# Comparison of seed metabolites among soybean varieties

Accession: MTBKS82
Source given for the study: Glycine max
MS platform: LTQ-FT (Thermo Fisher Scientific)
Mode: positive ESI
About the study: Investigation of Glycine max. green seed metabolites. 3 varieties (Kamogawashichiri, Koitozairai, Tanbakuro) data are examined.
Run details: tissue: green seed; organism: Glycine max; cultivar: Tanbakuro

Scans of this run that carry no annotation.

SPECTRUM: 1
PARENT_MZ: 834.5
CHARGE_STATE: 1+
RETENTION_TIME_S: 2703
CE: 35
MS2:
(573.4) 100, (574.5) 25, (317.3) 6, (313.4) 3, (318.4) 2, (299.2) 2, (335.6) 1

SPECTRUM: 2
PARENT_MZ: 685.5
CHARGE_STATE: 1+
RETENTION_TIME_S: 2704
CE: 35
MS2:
(573.5) 100, (572.7) 16, (317.4) 15, (571.6) 11, (574.6) 4, (667.4) 2, (313.4) 2, (585.7) 2, (586.4) 1, (415.2) 1,
(407.3) 1, (553.9) 1, (299.4) 1, (318.5) 1

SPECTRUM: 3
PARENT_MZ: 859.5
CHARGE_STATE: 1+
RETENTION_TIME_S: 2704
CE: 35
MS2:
(599.5) 100, (600.4) 6, (317.2) 3, (661.8) 2, (824.0) 2, (319.5) 2, (626.4) 2, (686.7) 2, (283.3) 2, (581.3) 1,
(649.3) 1, (841.3) 1, (339.3) 1, (587.7) 1

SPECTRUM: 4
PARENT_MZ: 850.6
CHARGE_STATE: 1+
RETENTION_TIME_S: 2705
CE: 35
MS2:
(573.5) 100, (797.0) 2, (512.3) 2, (589.6) 2, (734.8) 2, (613.3) 1, (570.7) 1, (492.1) 1, (574.2) 1

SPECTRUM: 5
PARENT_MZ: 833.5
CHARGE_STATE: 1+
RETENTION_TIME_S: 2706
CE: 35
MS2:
(573.5) 100, (317.5) 10, (313.3) 4, (553.9) 1, (810.0) 1, (335.4) 1, (555.0) 1, (299.3) 1, (815.0) 1, (769.0) 1,
(577.3) 1, (815.8) 1

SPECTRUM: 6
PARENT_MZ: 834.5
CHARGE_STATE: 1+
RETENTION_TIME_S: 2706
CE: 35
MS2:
(573.5) 100, (574.5) 23, (317.3) 8, (313.4) 2

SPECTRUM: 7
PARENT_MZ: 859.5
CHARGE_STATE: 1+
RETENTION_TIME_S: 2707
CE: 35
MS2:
(599.5) 100, (600.5) 5, (317.4) 4, (597.6) 2, (784.3) 2, (261.3) 1, (377.6) 1, (739.2) 1, (283.2) 1, (415.5) 1,
(660.5) 1, (601.5) 1, (323.1) 1

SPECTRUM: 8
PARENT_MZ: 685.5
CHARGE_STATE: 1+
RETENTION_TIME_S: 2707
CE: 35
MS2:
(573.5) 100, (572.7) 19, (317.4) 15, (571.7) 12, (574.8) 2, (586.9) 2, (299.4) 2, (574.2) 1, (243.4) 1, (389.4) 1,
(325.4) 1, (507.4) 1

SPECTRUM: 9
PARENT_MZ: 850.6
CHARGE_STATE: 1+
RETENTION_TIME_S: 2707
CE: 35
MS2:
(573.5) 100, (590.5) 4, (830.7) 4, (588.2) 2, (653.0) 2, (317.4) 2, (831.8) 2, (797.5) 2, (574.6) 2, (606.7) 2,
(687.4) 2, (568.7) 1, (532.9) 1, (745.8) 1

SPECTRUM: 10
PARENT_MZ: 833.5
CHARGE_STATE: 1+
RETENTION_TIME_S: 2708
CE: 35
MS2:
(573.5) 100, (317.4) 7, (313.4) 3, (815.7) 3, (577.1) 2, (809.6) 1, (555.0) 1, (553.8) 1, (814.5) 1

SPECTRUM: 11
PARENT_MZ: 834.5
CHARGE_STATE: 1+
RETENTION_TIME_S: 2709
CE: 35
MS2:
(573.5) 100, (574.5) 24, (317.4) 8, (313.4) 2, (555.4) 1, (299.3) 1, (243.3) 1, (335.3) 1

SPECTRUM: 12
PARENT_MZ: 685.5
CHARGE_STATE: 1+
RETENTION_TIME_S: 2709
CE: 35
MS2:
(573.6) 100, (572.9) 34, (317.4) 15, (571.5) 8, (574.5) 6, (313.3) 4, (587.5) 3, (411.7) 3, (668.6) 3, (447.1) 2,
(299.5) 2, (318.6) 2, (493.3) 2, (666.9) 1

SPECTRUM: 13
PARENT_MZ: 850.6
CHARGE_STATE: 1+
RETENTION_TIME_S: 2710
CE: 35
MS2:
(573.6) 100, (564.1) 5, (379.1) 4, (829.9) 4, (814.6) 2, (378.0) 2, (380.1) 2, (589.4) 2, (330.6) 2, (327.2) 2,
(444.9) 1, (672.1) 1, (375.9) 1, (245.2) 1

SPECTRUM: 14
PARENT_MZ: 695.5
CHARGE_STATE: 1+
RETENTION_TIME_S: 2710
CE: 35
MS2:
(597.6) 100, (598.6) 29, (595.5) 15, (596.7) 14, (677.2) 4, (579.9) 2, (317.4) 2, (505.5) 2, (677.9) 2, (542.7) 2,
(583.7) 1, (579.2) 1, (315.4) 1, (337.4) 1

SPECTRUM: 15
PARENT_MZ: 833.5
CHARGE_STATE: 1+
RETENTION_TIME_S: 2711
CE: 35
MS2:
(573.5) 100, (317.4) 10, (574.1) 3, (577.3) 2, (299.4) 1, (554.2) 1, (815.4) 1, (313.5) 1, (243.3) 1

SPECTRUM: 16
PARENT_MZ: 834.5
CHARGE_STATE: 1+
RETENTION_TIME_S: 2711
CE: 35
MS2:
(573.5) 100, (574.6) 26, (317.3) 10, (313.4) 3, (814.8) 1

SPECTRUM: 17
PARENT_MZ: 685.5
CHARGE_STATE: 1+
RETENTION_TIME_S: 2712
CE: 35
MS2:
(573.4) 100, (317.3) 12, (571.7) 6, (574.6) 3, (313.3) 2, (315.4) 1, (407.1) 1, (667.5) 1, (559.8) 1, (333.5) 1

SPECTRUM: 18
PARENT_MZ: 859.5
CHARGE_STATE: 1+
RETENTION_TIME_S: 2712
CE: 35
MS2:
(599.5) 100, (600.7) 8, (317.3) 6, (727.0) 3, (712.7) 2, (742.2) 2, (760.5) 2, (640.5) 2, (769.1) 2, (299.1) 2,
(645.1) 1, (733.6) 1, (547.4) 1, (465.7) 1

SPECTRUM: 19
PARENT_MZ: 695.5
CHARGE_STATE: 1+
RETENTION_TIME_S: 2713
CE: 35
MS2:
(597.4) 100, (598.6) 24, (595.6) 11, (677.4) 5, (317.4) 2, (523.6) 2, (337.5) 2, (541.6) 1, (505.5) 1, (678.5) 1,
(579.3) 1, (561.7) 1, (472.5) 1

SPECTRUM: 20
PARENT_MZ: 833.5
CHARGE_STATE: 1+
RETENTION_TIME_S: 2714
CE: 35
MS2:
(573.5) 100, (317.3) 9, (313.5) 4, (815.3) 1, (719.4) 1, (759.1) 1, (299.2) 1, (778.5) 1, (261.3) 1

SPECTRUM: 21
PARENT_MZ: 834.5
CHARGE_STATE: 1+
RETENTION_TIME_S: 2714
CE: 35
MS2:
(573.5) 100, (574.5) 25, (317.4) 8, (313.4) 3, (752.9) 1

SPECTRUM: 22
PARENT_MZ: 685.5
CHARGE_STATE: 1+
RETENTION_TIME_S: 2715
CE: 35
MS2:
(573.4) 100, (317.4) 9, (571.6) 6, (574.3) 2, (586.9) 1, (667.3) 1, (261.4) 1, (668.5) 1

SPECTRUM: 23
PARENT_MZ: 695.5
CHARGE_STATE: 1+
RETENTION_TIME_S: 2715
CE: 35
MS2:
(597.6) 100, (598.6) 32, (596.9) 24, (595.5) 14, (677.5) 4, (317.6) 3, (579.7) 3, (523.5) 2, (676.4) 2, (337.5) 2,
(505.5) 2, (243.3) 1, (675.4) 1, (397.5) 1

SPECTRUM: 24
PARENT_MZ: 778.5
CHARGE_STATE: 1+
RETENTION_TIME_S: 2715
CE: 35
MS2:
(504.0) 100, (282.3) 68, (376.0) 55, (742.2) 47, (664.5) 40, (657.5) 39, (502.9) 39, (698.5) 37, (667.5) 36, (727.5) 36,
(518.5) 31, (267.1) 28, (430.2) 26, (568.3) 25

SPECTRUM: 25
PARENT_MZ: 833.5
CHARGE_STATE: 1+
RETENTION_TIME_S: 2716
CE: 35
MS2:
(573.5) 100, (317.4) 9, (313.4) 3, (535.4) 2, (719.2) 1, (578.3) 1, (702.6) 1, (671.4) 1, (625.5) 1

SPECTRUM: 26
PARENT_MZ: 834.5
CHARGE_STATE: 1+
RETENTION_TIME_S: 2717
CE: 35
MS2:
(573.5) 100, (574.6) 26, (317.3) 10, (313.2) 2, (815.3) 1, (809.3) 1, (243.5) 1

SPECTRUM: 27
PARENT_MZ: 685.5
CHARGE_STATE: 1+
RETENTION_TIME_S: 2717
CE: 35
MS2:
(573.5) 100, (572.7) 16, (317.3) 9, (571.5) 7, (574.6) 4, (299.4) 2, (318.4) 2, (313.4) 2, (667.8) 2, (585.7) 1

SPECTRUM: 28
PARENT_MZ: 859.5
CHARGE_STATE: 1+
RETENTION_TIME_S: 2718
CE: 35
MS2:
(599.5) 100, (600.7) 15, (581.4) 4, (842.7) 3, (746.8) 2, (527.7) 2, (543.9) 2, (385.5) 2, (300.2) 2, (317.4) 2,
(646.8) 2, (621.4) 2, (571.1) 1, (400.5) 1

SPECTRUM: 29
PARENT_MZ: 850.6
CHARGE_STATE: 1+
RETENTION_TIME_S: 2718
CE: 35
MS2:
(573.5) 100, (780.8) 3, (830.6) 2, (317.6) 2, (833.3) 2, (472.8) 1, (588.8) 1, (520.3) 1, (760.6) 1, (728.7) 1,
(663.5) 1, (635.0) 1, (732.5) 1

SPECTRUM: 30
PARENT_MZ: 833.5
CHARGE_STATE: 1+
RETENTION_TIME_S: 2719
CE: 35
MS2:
(573.5) 100, (317.5) 8, (313.4) 2, (809.7) 2, (719.4) 2, (553.9) 1, (335.3) 1, (577.3) 1, (316.8) 1, (555.0) 1

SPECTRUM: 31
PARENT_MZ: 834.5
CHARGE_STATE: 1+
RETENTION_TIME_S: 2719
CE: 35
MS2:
(573.5) 100, (574.6) 20, (317.3) 7, (313.5) 3, (815.5) 1, (318.4) 1, (577.4) 1

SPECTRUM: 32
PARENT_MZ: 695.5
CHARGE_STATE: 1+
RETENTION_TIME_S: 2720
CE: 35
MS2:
(597.6) 100, (597.0) 39, (598.6) 33, (595.5) 17, (579.7) 3, (677.6) 3, (417.3) 2, (523.7) 2, (317.4) 2, (561.6) 2,
(335.4) 2, (277.5) 2, (243.4) 2, (261.3) 1

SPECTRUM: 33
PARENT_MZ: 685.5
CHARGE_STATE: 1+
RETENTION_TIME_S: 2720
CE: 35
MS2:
(573.5) 100, (572.5) 12, (317.2) 11, (571.5) 7, (574.7) 5, (243.4) 3, (667.9) 2, (313.4) 2, (666.5) 1, (429.2) 1,
(410.3) 1

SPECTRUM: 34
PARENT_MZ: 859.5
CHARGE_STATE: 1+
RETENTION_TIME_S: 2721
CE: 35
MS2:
(599.6) 100, (600.8) 7, (317.4) 7, (841.9) 3, (573.6) 2, (595.4) 2, (339.3) 1, (597.6) 1, (655.8) 1, (827.3) 1,
(811.5) 1, (744.7) 1, (771.8) 1, (749.0) 1

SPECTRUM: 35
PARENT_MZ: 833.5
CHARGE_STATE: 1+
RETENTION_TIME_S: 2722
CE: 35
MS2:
(573.5) 100, (317.3) 9, (553.5) 3, (574.5) 2, (815.5) 2, (335.4) 2, (577.4) 1, (810.4) 1, (313.4) 1, (695.9) 1

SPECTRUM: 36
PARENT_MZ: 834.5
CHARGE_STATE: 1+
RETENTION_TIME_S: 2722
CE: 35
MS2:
(573.4) 100, (574.6) 25, (317.4) 8, (313.3) 3, (318.4) 1, (815.5) 1, (299.4) 1

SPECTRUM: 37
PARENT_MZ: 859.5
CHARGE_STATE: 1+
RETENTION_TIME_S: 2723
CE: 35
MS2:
(599.6) 100, (841.6) 4, (650.6) 2, (573.6) 2, (581.6) 2, (376.4) 2, (317.3) 2, (836.2) 2, (600.4) 2, (842.5) 1,
(839.5) 1, (519.1) 1, (728.9) 1, (614.9) 1

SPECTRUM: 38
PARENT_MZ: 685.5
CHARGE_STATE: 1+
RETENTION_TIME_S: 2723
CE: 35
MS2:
(573.5) 100, (572.8) 23, (317.4) 10, (571.6) 7, (574.4) 3, (313.4) 3, (318.4) 2, (585.5) 1, (559.5) 1, (243.4) 1,
(611.5) 1

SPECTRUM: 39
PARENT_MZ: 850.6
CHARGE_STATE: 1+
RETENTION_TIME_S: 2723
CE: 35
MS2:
(573.6) 100, (831.8) 2, (794.5) 2, (777.5) 2, (813.4) 1, (833.9) 1, (256.3) 1, (317.4) 1, (687.7) 1

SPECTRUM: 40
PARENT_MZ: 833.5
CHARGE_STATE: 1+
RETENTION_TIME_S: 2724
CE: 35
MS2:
(573.5) 100, (317.4) 10, (313.4) 2, (554.1) 2, (810.3) 1, (555.3) 1, (719.5) 1, (815.6) 1, (335.3) 1

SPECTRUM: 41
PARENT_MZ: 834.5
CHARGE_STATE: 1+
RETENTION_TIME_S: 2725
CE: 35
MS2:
(573.5) 100, (574.6) 24, (317.3) 8, (313.4) 3, (318.3) 2, (335.5) 1

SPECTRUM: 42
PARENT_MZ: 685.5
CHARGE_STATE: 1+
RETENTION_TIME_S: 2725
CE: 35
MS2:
(573.6) 100, (573.0) 42, (317.3) 14, (571.6) 12, (574.5) 4, (299.4) 4, (261.5) 3, (313.3) 3, (318.4) 2, (667.4) 2,
(668.6) 2, (243.2) 2, (586.5) 1, (516.9) 1

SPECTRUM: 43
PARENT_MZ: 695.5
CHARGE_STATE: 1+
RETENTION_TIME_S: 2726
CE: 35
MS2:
(597.4) 100, (598.5) 20, (595.6) 8, (677.4) 4, (317.3) 3, (523.6) 2, (541.6) 2, (678.5) 1, (333.2) 1, (579.3) 1,
(676.6) 1, (659.7) 1, (337.4) 1, (243.2) 1

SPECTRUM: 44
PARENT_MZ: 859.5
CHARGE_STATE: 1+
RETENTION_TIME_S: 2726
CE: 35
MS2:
(599.6) 100, (317.4) 9, (600.6) 4, (339.4) 3, (283.2) 2, (629.7) 2, (462.0) 2, (601.7) 2, (575.4) 1, (597.8) 1,
(291.3) 1, (481.6) 1, (563.6) 1

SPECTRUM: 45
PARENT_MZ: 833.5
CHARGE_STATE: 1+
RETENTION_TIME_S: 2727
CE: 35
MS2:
(573.5) 100, (317.3) 11, (313.4) 3, (299.3) 2, (802.7) 2, (335.4) 1, (758.8) 1, (797.3) 1, (810.0) 1, (816.1) 1

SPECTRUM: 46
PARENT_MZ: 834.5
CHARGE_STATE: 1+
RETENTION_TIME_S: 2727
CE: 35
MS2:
(573.5) 100, (574.6) 25, (317.4) 7, (313.3) 3, (736.6) 1, (299.4) 1, (696.0) 1, (555.2) 1

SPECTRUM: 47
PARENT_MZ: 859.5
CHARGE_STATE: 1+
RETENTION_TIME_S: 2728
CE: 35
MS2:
(599.6) 100, (600.7) 8, (317.5) 5, (339.8) 3, (842.5) 2, (840.9) 2, (650.6) 2, (810.7) 2, (757.0) 2, (487.5) 1,
(615.5) 1, (427.8) 1, (527.6) 1, (301.6) 1

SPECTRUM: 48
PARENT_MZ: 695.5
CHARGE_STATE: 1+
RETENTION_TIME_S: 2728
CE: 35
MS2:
(597.6) 100, (598.6) 28, (596.8) 15, (595.6) 12, (677.6) 5, (317.3) 3, (505.5) 2, (523.5) 2, (579.4) 1, (335.3) 1,
(261.4) 1, (337.3) 1, (485.6) 1

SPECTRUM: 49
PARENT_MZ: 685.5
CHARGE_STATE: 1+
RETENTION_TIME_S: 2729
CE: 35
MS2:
(573.5) 100, (572.8) 13, (317.3) 12, (571.7) 8, (574.5) 3, (243.3) 3, (315.3) 2, (559.7) 1, (668.6) 1, (313.5) 1,
(333.5) 1, (241.3) 1, (667.4) 1

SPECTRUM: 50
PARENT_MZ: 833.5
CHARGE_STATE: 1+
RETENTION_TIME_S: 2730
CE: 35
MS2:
(573.6) 100, (317.3) 9, (313.4) 2, (555.1) 2, (809.3) 1, (813.5) 1, (299.4) 1, (703.2) 1, (553.4) 1

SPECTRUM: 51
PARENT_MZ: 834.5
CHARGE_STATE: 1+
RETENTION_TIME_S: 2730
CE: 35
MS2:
(573.5) 100, (574.5) 22, (317.4) 7, (313.4) 3, (318.4) 1, (815.4) 1

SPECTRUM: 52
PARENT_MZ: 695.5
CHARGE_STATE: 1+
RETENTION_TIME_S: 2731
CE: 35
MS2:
(597.4) 100, (598.6) 24, (595.6) 10, (677.4) 3, (317.5) 3, (541.6) 2, (523.5) 1, (561.6) 1, (659.6) 1, (579.4) 1,
(505.6) 1, (315.5) 1

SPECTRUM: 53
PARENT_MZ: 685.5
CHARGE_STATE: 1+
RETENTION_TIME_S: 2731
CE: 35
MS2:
(573.5) 100, (317.5) 11, (572.6) 11, (571.5) 10, (313.5) 5, (574.7) 2, (261.4) 2, (243.3) 2, (299.4) 1, (559.2) 1

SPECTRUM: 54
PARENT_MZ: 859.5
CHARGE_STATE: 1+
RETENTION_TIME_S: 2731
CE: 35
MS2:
(599.6) 100, (600.6) 8, (311.3) 2, (823.5) 2, (266.1) 2, (840.7) 2, (571.2) 2, (321.2) 1, (547.4) 1, (579.1) 1,
(339.6) 1, (649.5) 1, (485.4) 1, (752.7) 1

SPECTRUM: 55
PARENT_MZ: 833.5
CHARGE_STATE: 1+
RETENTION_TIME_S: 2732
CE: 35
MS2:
(573.5) 100, (317.4) 7, (313.3) 3, (553.9) 1, (815.4) 1, (574.4) 1, (299.3) 1

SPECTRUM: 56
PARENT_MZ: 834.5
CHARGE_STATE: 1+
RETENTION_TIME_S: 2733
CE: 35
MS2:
(573.5) 100, (574.6) 23, (317.3) 9, (313.5) 3, (555.3) 2, (815.2) 1, (314.3) 1, (318.4) 1

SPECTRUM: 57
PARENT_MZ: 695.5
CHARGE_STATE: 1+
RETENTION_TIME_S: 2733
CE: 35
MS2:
(597.6) 100, (598.6) 22, (596.8) 13, (595.5) 10, (677.6) 3, (317.3) 3, (541.7) 3, (523.5) 3, (579.6) 2, (433.1) 2,
(261.3) 1, (339.4) 1

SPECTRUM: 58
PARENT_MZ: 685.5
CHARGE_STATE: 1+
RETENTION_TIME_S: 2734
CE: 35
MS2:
(573.6) 100, (573.0) 62, (571.5) 16, (317.3) 15, (313.3) 6, (318.3) 4, (574.6) 4, (299.5) 3, (559.6) 2, (489.3) 2,
(543.7) 1, (315.3) 1, (242.1) 1, (539.5) 1

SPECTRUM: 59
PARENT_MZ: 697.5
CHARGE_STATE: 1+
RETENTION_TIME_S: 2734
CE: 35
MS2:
(599.5) 100, (597.5) 88, (598.6) 53, (600.6) 25, (679.4) 5, (677.5) 4, (678.5) 3, (317.4) 3, (523.7) 2, (563.4) 2,
(543.5) 2, (525.5) 1, (243.2) 1, (524.4) 1

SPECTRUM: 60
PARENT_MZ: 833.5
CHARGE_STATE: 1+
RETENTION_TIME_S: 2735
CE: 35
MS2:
(573.5) 100, (317.4) 9, (554.2) 4, (313.4) 2, (555.4) 2, (335.1) 1, (299.2) 1, (577.3) 1

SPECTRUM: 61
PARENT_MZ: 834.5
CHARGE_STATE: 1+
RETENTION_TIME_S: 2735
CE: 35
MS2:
(573.5) 100, (574.6) 27, (317.3) 7, (809.5) 2, (313.6) 2, (555.9) 1

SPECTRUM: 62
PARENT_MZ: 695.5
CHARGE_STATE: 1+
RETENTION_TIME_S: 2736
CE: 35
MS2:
(597.6) 100, (597.0) 38, (598.6) 25, (595.5) 12, (677.5) 4, (317.3) 4, (678.6) 3, (337.3) 3, (579.4) 2, (523.6) 2,
(658.8) 2, (541.5) 2, (562.1) 1, (580.6) 1

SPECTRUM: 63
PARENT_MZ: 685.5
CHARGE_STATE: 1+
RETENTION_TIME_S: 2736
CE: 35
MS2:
(573.5) 100, (572.7) 17, (317.4) 12, (571.5) 7, (574.3) 3, (489.3) 3, (243.2) 2, (667.4) 2, (559.5) 2, (313.3) 2,
(261.4) 2, (606.8) 2, (666.5) 1, (665.4) 1

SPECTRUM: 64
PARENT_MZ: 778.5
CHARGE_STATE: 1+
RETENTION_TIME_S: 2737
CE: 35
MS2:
(429.3) 100, (500.3) 86, (583.5) 59, (447.8) 57, (546.3) 57, (282.3) 49, (745.6) 46, (741.5) 38, (452.1) 37, (358.6) 36,
(708.6) 35, (642.2) 31, (666.4) 31, (423.3) 28

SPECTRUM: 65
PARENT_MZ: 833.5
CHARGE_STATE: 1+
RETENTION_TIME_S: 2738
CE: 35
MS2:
(573.5) 100, (317.4) 11, (794.4) 3, (313.3) 2, (577.2) 2, (243.2) 1, (335.3) 1, (809.7) 1, (696.5) 1, (815.3) 1

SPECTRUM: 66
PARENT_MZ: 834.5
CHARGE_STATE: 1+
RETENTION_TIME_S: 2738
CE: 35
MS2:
(573.5) 100, (574.6) 24, (317.3) 10, (313.4) 3, (335.5) 2, (243.4) 2, (318.4) 1, (815.4) 1

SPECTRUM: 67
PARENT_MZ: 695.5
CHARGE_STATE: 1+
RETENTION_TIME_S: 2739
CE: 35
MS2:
(597.5) 100, (598.5) 26, (596.8) 10, (595.6) 10, (317.5) 3, (677.5) 3, (579.5) 3, (337.3) 2, (541.5) 2, (523.4) 2,
(415.4) 1, (505.4) 1

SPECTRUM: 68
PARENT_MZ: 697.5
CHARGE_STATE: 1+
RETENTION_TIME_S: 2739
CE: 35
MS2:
(599.5) 100, (597.6) 72, (598.6) 39, (600.7) 21, (677.5) 5, (679.5) 3, (317.3) 3, (585.4) 2, (337.3) 2, (563.5) 2,
(582.8) 1, (569.6) 1, (435.0) 1, (681.5) 1

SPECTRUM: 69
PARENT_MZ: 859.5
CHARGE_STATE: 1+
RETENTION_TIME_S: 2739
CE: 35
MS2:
(599.6) 100, (317.2) 4, (739.2) 2, (795.7) 2, (262.2) 2, (646.3) 1, (626.7) 1, (791.5) 1, (518.5) 1, (747.5) 1,
(579.3) 1, (823.5) 1, (337.4) 1, (841.4) 1

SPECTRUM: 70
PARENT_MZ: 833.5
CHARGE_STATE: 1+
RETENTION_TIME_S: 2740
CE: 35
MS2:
(573.5) 100, (317.3) 13, (313.4) 2, (815.5) 2, (800.5) 2, (784.3) 2, (555.1) 2, (243.6) 1, (670.2) 1

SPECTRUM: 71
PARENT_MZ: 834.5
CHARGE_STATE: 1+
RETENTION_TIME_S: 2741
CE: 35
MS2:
(573.5) 100, (574.6) 22, (317.4) 8, (313.5) 2, (299.3) 2, (752.6) 1, (816.3) 1, (815.4) 1, (243.4) 1

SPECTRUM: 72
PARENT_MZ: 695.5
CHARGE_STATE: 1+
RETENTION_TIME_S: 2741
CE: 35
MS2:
(597.6) 100, (598.5) 21, (595.5) 12, (596.6) 10, (317.4) 3, (677.6) 2, (523.6) 2, (505.6) 2, (475.5) 2, (541.5) 1,
(415.3) 1, (579.5) 1, (315.3) 1, (659.5) 1

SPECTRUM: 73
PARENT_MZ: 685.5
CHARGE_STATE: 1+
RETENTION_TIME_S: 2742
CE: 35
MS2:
(573.4) 100, (317.3) 8, (571.5) 8, (489.5) 5, (574.4) 4, (313.4) 2, (585.7) 2, (667.2) 1, (633.4) 1, (318.4) 1

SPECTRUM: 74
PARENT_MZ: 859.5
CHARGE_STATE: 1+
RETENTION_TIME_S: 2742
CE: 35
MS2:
(599.5) 100, (600.5) 8, (376.1) 3, (317.5) 3, (841.0) 2, (339.1) 2, (783.5) 2, (813.8) 2, (825.5) 2, (503.4) 2,
(543.3) 2, (842.8) 2, (828.3) 1, (261.5) 1

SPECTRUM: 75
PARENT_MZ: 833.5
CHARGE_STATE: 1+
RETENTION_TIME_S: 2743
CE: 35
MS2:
(573.5) 100, (317.4) 13, (313.3) 4, (554.2) 3, (554.9) 2, (574.4) 2, (809.0) 2, (800.8) 1, (335.1) 1, (577.3) 1,
(299.2) 1

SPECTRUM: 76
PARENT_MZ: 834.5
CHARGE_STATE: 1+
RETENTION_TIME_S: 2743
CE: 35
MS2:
(573.5) 100, (574.5) 30, (317.4) 10, (313.4) 3, (815.2) 2, (802.4) 2, (801.5) 2, (695.9) 2, (335.2) 1, (318.5) 1,
(577.2) 1

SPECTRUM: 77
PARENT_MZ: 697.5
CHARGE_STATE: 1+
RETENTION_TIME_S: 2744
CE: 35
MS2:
(599.5) 100, (597.6) 80, (598.6) 51, (600.6) 28, (677.5) 4, (317.2) 3, (523.6) 2, (678.7) 2, (679.5) 2, (243.4) 2,
(263.4) 2, (553.5) 2, (435.1) 1, (571.6) 1

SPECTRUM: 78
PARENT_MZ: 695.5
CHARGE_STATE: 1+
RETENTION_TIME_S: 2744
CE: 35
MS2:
(597.5) 100, (598.5) 29, (595.5) 11, (596.7) 9, (677.6) 5, (317.2) 3, (523.5) 2, (541.3) 1, (415.2) 1, (337.4) 1,
(505.5) 1, (561.7) 1, (678.6) 1

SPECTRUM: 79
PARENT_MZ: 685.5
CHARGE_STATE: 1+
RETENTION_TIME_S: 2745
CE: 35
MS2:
(573.4) 100, (571.6) 11, (317.4) 9, (574.4) 7, (489.5) 3, (665.4) 2, (585.8) 1, (537.2) 1, (587.0) 1, (243.5) 1

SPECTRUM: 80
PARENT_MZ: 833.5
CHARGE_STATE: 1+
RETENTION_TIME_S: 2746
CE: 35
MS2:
(573.5) 100, (317.4) 12, (313.5) 3, (800.3) 2, (802.2) 2, (810.0) 2, (815.4) 2, (695.5) 1

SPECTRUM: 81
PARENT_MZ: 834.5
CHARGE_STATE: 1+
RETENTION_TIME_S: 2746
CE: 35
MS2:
(573.5) 100, (574.5) 24, (317.4) 10, (313.4) 3, (815.5) 2, (752.9) 1

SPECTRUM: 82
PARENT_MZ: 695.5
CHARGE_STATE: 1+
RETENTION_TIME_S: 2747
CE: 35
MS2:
(597.5) 100, (598.6) 26, (595.6) 11, (677.3) 4, (523.5) 3, (317.5) 2, (524.6) 2, (659.8) 1, (541.4) 1, (433.3) 1,
(678.4) 1, (337.5) 1, (505.5) 1, (579.7) 1

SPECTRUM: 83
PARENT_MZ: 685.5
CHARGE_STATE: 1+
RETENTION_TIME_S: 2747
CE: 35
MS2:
(573.5) 100, (572.7) 22, (317.3) 10, (571.6) 7, (574.6) 7, (313.4) 3, (489.5) 2, (633.3) 2, (585.9) 2, (243.3) 2,
(318.3) 2, (198.4) 1, (487.3) 1, (337.2) 1

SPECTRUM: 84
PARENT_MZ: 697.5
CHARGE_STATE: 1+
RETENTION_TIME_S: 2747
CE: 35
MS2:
(599.5) 100, (597.6) 72, (598.5) 52, (600.6) 24, (679.4) 6, (677.6) 4, (543.6) 2, (317.4) 2, (337.5) 2, (526.5) 2,
(262.9) 2, (680.6) 2, (579.5) 1, (523.2) 1

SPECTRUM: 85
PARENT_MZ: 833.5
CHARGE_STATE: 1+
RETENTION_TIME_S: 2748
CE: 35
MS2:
(573.5) 100, (317.4) 6, (800.7) 5, (574.5) 2, (313.4) 2, (299.3) 2, (799.8) 2, (335.4) 1, (810.0) 1, (670.5) 1,
(815.4) 1, (801.6) 1

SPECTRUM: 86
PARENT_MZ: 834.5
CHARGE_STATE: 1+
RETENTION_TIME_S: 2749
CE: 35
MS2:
(573.5) 100, (574.6) 25, (317.4) 8, (313.4) 3, (335.4) 2, (318.3) 2, (815.8) 2, (299.3) 2, (801.4) 1, (814.9) 1

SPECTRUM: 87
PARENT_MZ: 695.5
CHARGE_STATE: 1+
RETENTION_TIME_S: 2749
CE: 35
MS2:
(597.4) 100, (598.5) 26, (595.6) 10, (677.4) 4, (523.6) 3, (317.4) 2, (659.5) 2, (337.4) 2, (678.4) 1, (262.5) 1,
(541.7) 1

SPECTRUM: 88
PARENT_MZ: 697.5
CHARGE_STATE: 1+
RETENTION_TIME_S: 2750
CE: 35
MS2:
(599.6) 100, (597.6) 75, (598.7) 66, (600.6) 24, (677.6) 4, (317.4) 3, (679.5) 3, (525.6) 2, (678.5) 2, (661.4) 2,
(523.6) 2, (243.3) 2, (339.6) 1, (505.7) 1

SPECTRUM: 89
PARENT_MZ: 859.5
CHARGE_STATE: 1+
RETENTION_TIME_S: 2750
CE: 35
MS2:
(599.5) 100, (600.6) 9, (317.3) 5, (581.2) 2, (342.7) 2, (527.6) 2, (338.4) 2, (504.5) 1, (337.5) 1, (813.6) 1,
(811.5) 1, (613.2) 1, (491.5) 1, (383.4) 1

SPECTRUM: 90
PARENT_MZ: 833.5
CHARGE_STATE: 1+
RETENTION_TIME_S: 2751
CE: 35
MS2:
(573.5) 100, (317.4) 10, (800.5) 7, (313.5) 3, (815.5) 2, (574.5) 2, (555.1) 2, (696.0) 2, (261.2) 1, (816.5) 1,
(810.5) 1, (633.6) 1

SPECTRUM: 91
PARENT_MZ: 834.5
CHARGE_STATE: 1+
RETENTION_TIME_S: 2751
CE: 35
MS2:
(573.5) 100, (574.5) 23, (317.3) 7, (313.5) 4, (801.5) 2, (803.2) 1, (555.4) 1, (318.5) 1
